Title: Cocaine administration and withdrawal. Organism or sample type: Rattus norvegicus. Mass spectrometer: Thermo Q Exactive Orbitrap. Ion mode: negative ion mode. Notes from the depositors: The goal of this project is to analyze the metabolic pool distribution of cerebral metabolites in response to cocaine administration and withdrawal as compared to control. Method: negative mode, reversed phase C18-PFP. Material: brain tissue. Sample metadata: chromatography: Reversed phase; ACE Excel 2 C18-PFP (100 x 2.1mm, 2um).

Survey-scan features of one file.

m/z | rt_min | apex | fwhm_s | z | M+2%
455.8 | 0.64 | 1.9e4 | 4 | - | -
904.1 | 0.64 | 1.8e4 | 2 | - | -
478.8 | 0.64 | 1.6e4 | 2 | - | -
294.2 | 0.64 | 1.6e4 | 2 | - | -
551.0 | 0.64 | 1.6e4 | 2 | - | -
183.0 | 0.65 | 5.1e4 | 3 | - | -
229.0 | 0.65 | 4.9e4 | 3 | - | -
388.8 | 0.65 | 4.8e4 | 4 | - | -
383.0 | 0.65 | 4.4e4 | 2 | 1 | -
224.0 | 0.65 | 3.8e4 | 4 | - | -
688.8 | 0.65 | 3.5e4 | 3 | 1 | -
620.9 | 0.65 | 3.5e4 | 3 | - | -
445.4 | 0.65 | 3.5e4 | 3 | - | -
473.0 | 0.65 | 3.5e4 | 2 | - | -
472.1 | 0.65 | 3.4e4 | 3 | - | -
507.9 | 0.65 | 3.4e4 | 3 | - | -
391.9 | 0.65 | 3.4e4 | 6 | - | -
377.1 | 0.65 | 3.3e4 | 4 | - | -
794.7 | 0.65 | 3.3e4 | 2 | 1 | -
619.9 | 0.65 | 3.2e4 | 3 | - | -
905.8 | 0.65 | 3.1e4 | 4 | - | -
582.9 | 0.65 | 3.1e4 | 4 | - | -
457.9 | 0.65 | 3.1e4 | 3 | 1 | -
648.9 | 0.65 | 3.1e4 | 4 | 1 | -
782.0 | 0.65 | 3.1e4 | 3 | - | -
580.1 | 0.65 | 3.0e4 | 4 | - | -
505.0 | 0.65 | 3.0e4 | 4 | - | -
262.3 | 0.65 | 2.9e4 | 3 | - | -
892.7 | 0.65 | 2.8e4 | 3 | - | -
850.9 | 0.65 | 2.7e4 | 3 | 1 | -
763.7 | 0.65 | 2.7e4 | 3 | - | -
663.9 | 0.65 | 2.6e4 | 3 | - | -
466.9 | 0.65 | 2.6e4 | 4 | - | -
963.9 | 0.65 | 2.6e4 | 3 | 1 | -
848.2 | 0.65 | 2.6e4 | 4 | 1 | -
945.8 | 0.65 | 2.5e4 | 5 | - | -
725.0 | 0.65 | 2.5e4 | 5 | - | -
997.8 | 0.65 | 2.5e4 | 2 | - | -
642.0 | 0.65 | 2.5e4 | 3 | - | -
772.7 | 0.65 | 2.5e4 | 3 | - | -
